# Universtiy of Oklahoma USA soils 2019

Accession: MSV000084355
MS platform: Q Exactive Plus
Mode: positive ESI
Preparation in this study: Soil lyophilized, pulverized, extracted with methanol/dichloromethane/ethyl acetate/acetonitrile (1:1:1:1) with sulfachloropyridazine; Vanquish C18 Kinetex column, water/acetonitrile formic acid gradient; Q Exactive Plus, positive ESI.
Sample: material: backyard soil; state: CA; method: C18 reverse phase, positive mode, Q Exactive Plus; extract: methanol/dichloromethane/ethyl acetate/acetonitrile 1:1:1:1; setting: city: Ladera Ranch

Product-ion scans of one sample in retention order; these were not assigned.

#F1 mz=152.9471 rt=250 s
55.0547=55
56.9654=470
69.0704=45
70.9424=627
70.9801=62
83.0498=42
84.0118=81
84.9598=70
88.9526=175
88.9905=201
91.0555=50
98.0178=52
101.0251=57
102.0222=581
106.9832=49
107.0010=272
111.9685=582
118.0340=64
118.9084=43
129.9785=209
130.0164=999
131.9370=43
148.0273=80

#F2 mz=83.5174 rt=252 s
55.0548=202
56.0502=999
59.5840=176
66.1807=214
67.5873=169
72.4072=223

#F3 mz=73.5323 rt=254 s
56.0502=999
57.0342=349
68.6114=92
71.5398=72

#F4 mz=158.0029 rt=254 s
56.9655=50
60.9873=30
74.0243=31
78.9975=240
97.0079=660
106.9921=592
112.0760=30
112.1125=34
120.0238=67
125.0025=999
130.0079=115
148.0183=124
158.0028=41

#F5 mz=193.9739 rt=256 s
58.0658=264
107.0493=206
135.0440=999

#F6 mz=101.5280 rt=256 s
56.9655=999
70.0131=172
79.0183=515
88.0235=159

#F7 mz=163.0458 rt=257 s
80.9455=120
84.9601=69
98.9561=40
105.0337=36
116.9663=169
117.0702=32
122.0190=77
138.0341=62
139.9821=306
140.0297=999
145.0651=21
163.0457=517

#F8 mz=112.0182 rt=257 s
56.9654=609
61.0403=270
68.0080=235
77.0132=952
86.0184=395
89.0024=999
95.0247=64
98.0076=521
100.1038=56

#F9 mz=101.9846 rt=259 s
56.9655=999
70.0131=142
79.0184=465
88.0235=204

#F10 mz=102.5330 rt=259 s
56.9655=999
70.0131=114
79.0183=425
88.0235=199

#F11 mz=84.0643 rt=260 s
56.0502=999
67.0551=29
69.0581=38

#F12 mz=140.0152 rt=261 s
56.9655=235
74.0970=999
114.0890=77
116.9658=53
116.9724=62

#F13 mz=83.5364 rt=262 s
51.6175=165
56.0502=999
62.0236=181

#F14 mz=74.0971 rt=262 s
56.0502=263
57.0342=109
57.0707=22
74.0970=999

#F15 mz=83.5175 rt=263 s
56.0501=999
63.1884=381
64.0316=439
71.5544=906

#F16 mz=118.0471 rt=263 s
55.0550=128
58.0658=790
59.0736=858
72.0813=999

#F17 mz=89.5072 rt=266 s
70.0657=51
72.0449=203
72.0813=999

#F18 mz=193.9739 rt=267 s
58.0658=236
107.0493=182
135.0440=999
170.9582=26

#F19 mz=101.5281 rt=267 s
56.9655=999
70.0131=170
79.0183=511
88.0235=158

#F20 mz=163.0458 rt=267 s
80.9456=85
84.9601=52
98.9561=30
105.0338=85
116.9663=155
122.0194=56
138.0342=63
139.9821=265
140.0298=999
163.0459=501

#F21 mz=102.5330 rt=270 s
56.9655=999
70.0132=97
79.0183=403
88.0235=154

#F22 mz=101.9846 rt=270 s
56.9655=999
70.0131=144
79.0183=473
88.0235=241

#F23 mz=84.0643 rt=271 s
54.9111=33
56.0502=999
67.0549=41

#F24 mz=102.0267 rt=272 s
56.9655=999
70.0131=140
79.0184=485
88.0235=257

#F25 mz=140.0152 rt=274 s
56.9655=275
57.9355=22
74.0970=999
114.0889=76
116.9659=79
116.9725=70

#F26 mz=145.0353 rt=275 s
60.9872=46
78.9976=64
84.9602=23
97.0079=104
104.0088=33
121.9663=37
122.0193=999
145.0352=116

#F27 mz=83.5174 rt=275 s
56.0502=999

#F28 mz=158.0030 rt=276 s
56.9655=64
78.9975=250
97.0080=699
106.9922=595
112.0758=23
112.1122=49
120.0237=60
125.0026=999
130.0081=118
148.0183=148
158.0029=41

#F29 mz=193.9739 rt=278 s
58.0658=273
107.0494=168
135.0441=999

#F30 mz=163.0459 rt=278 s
80.9456=90
84.9602=47
105.0339=52
116.9664=139
122.0193=64
138.0342=73
139.9821=236
140.0298=999
163.0458=523
